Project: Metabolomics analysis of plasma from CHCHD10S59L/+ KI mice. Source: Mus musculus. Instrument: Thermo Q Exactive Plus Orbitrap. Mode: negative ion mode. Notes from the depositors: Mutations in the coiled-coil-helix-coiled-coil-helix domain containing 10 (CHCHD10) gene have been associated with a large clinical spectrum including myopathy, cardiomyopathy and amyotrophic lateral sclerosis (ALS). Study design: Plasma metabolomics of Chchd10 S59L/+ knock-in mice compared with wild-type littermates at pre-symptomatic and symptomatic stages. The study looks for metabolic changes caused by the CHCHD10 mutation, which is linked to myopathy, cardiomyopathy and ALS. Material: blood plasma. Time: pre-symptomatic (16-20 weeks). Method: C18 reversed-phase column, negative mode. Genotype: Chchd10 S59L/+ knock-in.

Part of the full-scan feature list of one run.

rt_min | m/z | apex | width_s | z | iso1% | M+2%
4.98 | 118.926 | 2.4e5 | 1 | - | - | -
4.99 | 164.071 | 6.2e5 | 6 | - | - | -
5.00 | 236.093 | 4.2e5 | 5 | 1 | 15 | -
5.02 | 99.925 | 5.8e5 | 21 | - | - | -
5.02 | 113.925 | 2.5e5 | 9 | - | - | -
5.04 | 118.926 | 2.6e5 | 3 | - | - | -
5.06 | 113.925 | 2.6e5 | 9 | - | - | -
5.09 | 387.115 | 2.4e5 | 1 | - | - | -
5.10 | 217.865 | 5.3e5 | 150 | - | - | -
5.11 | 118.926 | 2.8e5 | 7 | - | - | -
5.13 | 365.948 | 3.4e5 | 3 | 1 | 12 | 63
5.13 | 132.867 | 2.3e5 | 74 | - | - | -
5.14 | 277.060 | 5.6e5 | 3 | 1 | 12 | 33
5.14 | 386.006 | 2.3e5 | 3 | 1 | 15 | -
5.14 | 401.925 | 2.2e5 | 3 | 1 | 14 | 87
5.17 | 118.926 | 2.6e5 | 2 | - | - | -
5.17 | 285.910 | 2.2e5 | 113 | - | - | -
5.17 | 101.060 | 1.9e5 | 24 | - | - | -
5.23 | 118.926 | 2.7e5 | 2 | - | - | -
5.25 | 187.061 | 4.5e5 | 4 | 1 | 12 | -
5.26 | 333.041 | 4.9e5 | 4 | - | - | -
5.26 | 116.049 | 4.6e5 | 3 | - | - | -
5.26 | 261.042 | 3.6e5 | 3 | 1 | 12 | 29
5.26 | 338.947 | 3.5e5 | 3 | 1 | 16 | 62
5.26 | 339.058 | 1.8e5 | 5 | - | - | -
5.26 | 407.173 | 8.2e5 | 2 | 1 | 27 | 4
5.26 | 429.155 | 6.3e5 | 3 | 1 | 24 | -
5.26 | 394.011 | 6.0e5 | 4 | 1 | 21 | -
5.26 | 552.096 | 3.7e5 | 3 | 1 | 36 | -
5.26 | 113.925 | 3.2e5 | 6 | - | - | -
5.26 | 336.950 | 2.9e5 | 3 | 1 | 13 | -
5.27 | 287.044 | 4.2e5 | 4 | 1 | 15 | 10
5.27 | 117.018 | 3.0e5 | 91 | - | - | -
5.27 | 506.090 | 1.8e5 | 2 | 1 | 34 | -
5.27 | 445.129 | 1.8e5 | 2 | 1 | 28 | -
5.27 | 351.014 | 1.9e5 | 4 | 1 | 22 | 53
5.28 | 357.021 | 2.1e5 | 4 | - | - | -
5.28 | 117.918 | 2.0e5 | 19 | - | - | -
5.28 | 119.034 | 4.4e5 | 126 | - | - | -
5.29 | 99.925 | 6.5e5 | 36 | - | - | -
5.29 | 249.063 | 3.8e5 | 3 | 1 | 13 | -
5.29 | 61.987 | 3.1e5 | 24 | - | - | -
5.32 | 262.034 | 2.9e5 | 4 | - | - | -
5.33 | 100.003 | 3.2e5 | 4 | - | - | -
5.33 | 204.981 | 2.8e5 | 5 | - | - | -
5.36 | 113.925 | 2.7e5 | 2 | - | - | -
5.37 | 96.968 | 4.0e5 | 23 | - | - | -
5.39 | 301.057 | 2.4e5 | 3 | 1 | 17 | -
5.40 | 118.926 | 2.6e5 | 2 | - | - | -
5.41 | 118.926 | 2.5e5 | 1 | - | - | -
5.43 | 261.979 | 1.9e5 | 10 | - | - | -
5.48 | 146.960 | 2.4e5 | 102 | - | - | -
5.50 | 118.926 | 2.8e5 | 2 | - | - | -
5.53 | 197.808 | 1.1e6 | 1 | - | - | -
5.53 | 195.810 | 8.5e5 | 1 | - | - | -
5.53 | 162.838 | 5.9e5 | 1 | - | - | -
5.53 | 199.805 | 5.4e5 | 1 | - | - | -
5.53 | 157.862 | 4.3e5 | 112 | - | - | -
5.53 | 215.033 | 4.0e5 | 1 | - | - | -
5.53 | 124.006 | 2.0e5 | 1 | - | - | -
5.53 | 342.000 | 1.8e5 | 1 | - | - | -
5.55 | 367.199 | 1.8e5 | 3 | 1 | 17 | -
5.57 | 428.112 | 4.4e5 | 3 | 1 | 21 | 34
5.59 | 125.023 | 1.8e5 | 21 | - | - | -
5.60 | 113.925 | 2.9e5 | 2 | - | - | -
5.60 | 118.926 | 2.9e5 | 5 | - | - | -
5.63 | 158.081 | 1.1e6 | 3 | 1 | 8 | -
5.65 | 184.061 | 2.7e5 | 3 | 1 | 9 | -
5.66 | 113.925 | 3.0e5 | 6 | - | - | -
5.66 | 219.845 | 1.7e5 | 106 | - | - | -
5.66 | 286.091 | 2.8e5 | 4 | 1 | 18 | -
5.71 | 176.038 | 5.2e5 | 5 | - | - | -
5.72 | 118.926 | 2.7e5 | 5 | - | - | -
5.72 | 117.055 | 4.6e5 | 3 | - | - | -
5.72 | 146.053 | 3.9e5 | 26 | - | - | -
5.74 | 96.968 | 4.0e5 | 21 | - | - | -
5.74 | 357.083 | 1.8e5 | 3 | 1 | 19 | -
5.76 | 92.927 | 3.9e5 | 2 | - | - | -
5.76 | 94.924 | 2.6e5 | 2 | - | - | -
5.76 | 225.062 | 1.7e5 | 2 | - | - | -
5.77 | 202.108 | 1.1e6 | 3 | 1 | 11 | -
5.77 | 195.810 | 1.1e6 | 1 | - | - | -
5.77 | 162.838 | 7.8e5 | 1 | - | - | -
5.77 | 160.841 | 7.5e5 | 1 | - | - | -
5.77 | 199.805 | 7.3e5 | 1 | - | - | -
5.77 | 132.867 | 5.8e5 | 16 | - | - | -
5.77 | 215.033 | 5.2e5 | 1 | - | - | -
5.77 | 209.834 | 4.3e5 | 4 | - | - | -
5.77 | 134.864 | 3.6e5 | 1 | - | - | -
5.77 | 159.859 | 3.1e5 | 133 | - | - | -
5.77 | 118.926 | 2.8e5 | 3 | - | - | -
5.77 | 342.000 | 2.3e5 | 1 | - | - | -
5.77 | 164.835 | 2.2e5 | 1 | - | - | -
5.77 | 163.846 | 2.2e5 | 7 | - | - | -
5.77 | 124.006 | 2.2e5 | 1 | - | - | -
5.77 | 161.849 | 2.1e5 | 39 | - | - | -
5.77 | 124.890 | 1.8e5 | 126 | - | - | -
5.78 | 153.055 | 2.3e5 | 3 | - | - | -
5.79 | 122.893 | 5.6e5 | 72 | - | - | -
5.79 | 215.033 | 1.7e5 | 1 | - | - | -
5.79 | 109.065 | 3.1e5 | 3 | - | - | -
5.80 | 171.066 | 1.9e5 | 4 | 1 | 16 | -
5.80 | 118.926 | 2.7e5 | 2 | - | - | -
5.81 | 203.082 | 3.3e5 | 4 | 1 | 15 | -
5.81 | 275.104 | 2.1e5 | 4 | - | - | -
5.83 | 118.926 | 2.7e5 | 1 | - | - | -
5.87 | 285.910 | 2.1e5 | 110 | - | - | -
5.87 | 113.925 | 3.1e5 | 11 | - | - | -
5.87 | 118.926 | 2.6e5 | 1 | - | - | -
5.87 | 117.918 | 2.1e5 | 39 | - | - | -
5.88 | 116.042 | 1.7e5 | 9 | 1 | 16 | -
5.89 | 61.987 | 3.0e5 | 40 | - | - | -
5.89 | 118.926 | 2.6e5 | 1 | - | - | -
5.92 | 200.092 | 9.2e5 | 3 | 1 | 10 | -
5.93 | 118.926 | 2.8e5 | 2 | - | - | -
5.93 | 90.932 | 2.2e5 | 123 | - | - | -
5.94 | 113.925 | 3.4e5 | 6 | - | - | -
5.94 | 158.978 | 1.8e5 | 44 | - | - | -
5.94 | 395.194 | 4.2e5 | 9 | 1 | 21 | -
5.95 | 93.033 | 2.7e5 | 3 | 1 | 10 | -
6.02 | 187.061 | 1.8e5 | 31 | 1 | 16 | -
6.02 | 249.038 | 2.7e5 | 4 | - | - | -
6.04 | 328.163 | 1.9e5 | 3 | 1 | 14 | -
6.05 | 61.987 | 3.3e5 | 9 | - | - | -
6.07 | 118.926 | 2.6e5 | 2 | - | - | -
6.08 | 119.034 | 4.5e5 | 82 | - | - | -
6.15 | 61.987 | 3.0e5 | 4 | - | - | -
6.18 | 208.061 | 1.2e6 | 3 | 1 | 11 | -
6.18 | 118.926 | 3.1e5 | 1 | - | - | -
6.20 | 96.968 | 3.8e5 | 53 | - | - | -
6.22 | 118.926 | 3.1e5 | 2 | - | - | -
6.26 | 131.070 | 1.8e5 | 4 | - | - | -
6.26 | 118.926 | 2.8e5 | 4 | - | - | -
6.27 | 259.130 | 2.6e5 | 3 | 1 | 15 | -
6.28 | 101.060 | 4.8e5 | 52 | - | - | -
6.28 | 229.003 | 1.8e5 | 36 | - | - | -
6.28 | 202.108 | 4.4e5 | 3 | 1 | 11 | -
6.29 | 156.066 | 7.8e5 | 4 | 1 | 9 | -
6.29 | 117.918 | 2.1e5 | 17 | - | - | -
6.30 | 167.032 | 8.4e5 | 52 | - | - | -
6.30 | 180.030 | 2.2e5 | 4 | - | - | -
6.30 | 146.053 | 4.3e5 | 36 | - | - | -
6.32 | 274.003 | 6.5e5 | 8 | 1 | 11 | -
6.32 | 289.974 | 3.2e5 | 57 | - | - | -
6.34 | 158.081 | 8.7e5 | 5 | 1 | 8 | -
6.39 | 144.045 | 7.0e5 | 5 | - | - | -
6.41 | 276.157 | 1.7e5 | 6 | - | - | -
6.42 | 118.926 | 2.8e5 | 2 | - | - | -
6.43 | 117.918 | 2.2e5 | 18 | - | - | -
6.45 | 169.014 | 2.9e5 | 4 | - | - | -
6.45 | 199.061 | 2.1e5 | 4 | 1 | 10 | -
6.46 | 61.987 | 3.0e5 | 20 | - | - | -
6.46 | 190.054 | 6.8e5 | 4 | 1 | 9 | 6
6.48 | 118.926 | 2.8e5 | 3 | - | - | -
6.50 | 259.130 | 1.1e6 | 3 | 1 | 14 | -
6.50 | 219.087 | 7.4e5 | 19 | - | - | -
6.51 | 171.066 | 1.8e5 | 26 | - | - | -
6.51 | 222.077 | 4.8e5 | 4 | 1 | 12 | -
6.52 | 118.926 | 2.8e5 | 1 | - | - | -
6.54 | 118.926 | 2.9e5 | 2 | - | - | -
6.55 | 227.104 | 2.1e5 | 5 | 1 | 10 | -
6.59 | 217.865 | 5.4e5 | 158 | - | - | -
6.59 | 244.029 | 2.0e5 | 5 | - | - | -
6.59 | 226.070 | 3.1e5 | 4 | 1 | 9 | -
6.60 | 118.926 | 2.9e5 | 2 | - | - | -
6.60 | 157.011 | 1.7e5 | 54 | - | - | -
6.60 | 337.145 | 3.1e5 | 3 | 1 | 17 | -
6.62 | 174.022 | 7.4e5 | 6 | - | - | -
6.63 | 103.039 | 1.9e5 | 79 | - | - | -
6.63 | 117.918 | 2.0e5 | 2 | - | - | -
6.64 | 118.926 | 2.6e5 | 4 | - | - | -
6.65 | 136.871 | 3.4e5 | 159 | - | - | -
6.67 | 269.067 | 2.4e5 | 4 | - | - | -
6.68 | 118.926 | 2.9e5 | 2 | - | - | -
6.71 | 146.960 | 3.2e5 | 81 | - | - | -
6.74 | 202.108 | 5.6e5 | 5 | 1 | 12 | -
6.75 | 118.926 | 2.8e5 | 4 | - | - | -
6.77 | 321.149 | 4.4e5 | 3 | 1 | 14 | 6
6.77 | 122.024 | 1.8e5 | 9 | - | - | -
6.78 | 123.031 | 3.4e5 | 3 | - | - | -
6.78 | 182.045 | 7.7e5 | 3 | 1 | 8 | -
6.78 | 250.033 | 5.0e5 | 3 | 1 | 11 | -
6.79 | 314.209 | 1.9e5 | 3 | 1 | 16 | -
6.84 | 118.926 | 2.9e5 | 6 | - | - | -
6.86 | 127.039 | 3.6e5 | 4 | 1 | 7 | -
6.87 | 118.926 | 2.8e5 | 2 | - | - | -
6.89 | 134.874 | 2.6e5 | 184 | - | - | -
6.90 | 118.926 | 3.0e5 | 1 | - | - | -
6.91 | 244.119 | 7.6e5 | 5 | 1 | 12 | -
6.91 | 226.108 | 2.0e5 | 6 | 1 | 19 | -
6.92 | 96.968 | 3.5e5 | 108 | - | - | -
6.92 | 279.102 | 2.2e5 | 4 | 1 | 15 | -
6.92 | 137.023 | 1.9e5 | 9 | - | - | -
6.95 | 293.115 | 6.8e5 | 4 | 1 | 15 | -
6.95 | 119.034 | 4.0e5 | 5 | - | - | -
6.96 | 251.114 | 3.1e5 | 6 | - | - | -
6.96 | 118.926 | 2.8e5 | 3 | - | - | -
6.97 | 118.926 | 2.7e5 | 2 | - | - | -
6.98 | 143.070 | 2.5e5 | 3 | - | - | -
6.99 | 119.034 | 4.1e5 | 6 | - | - | -
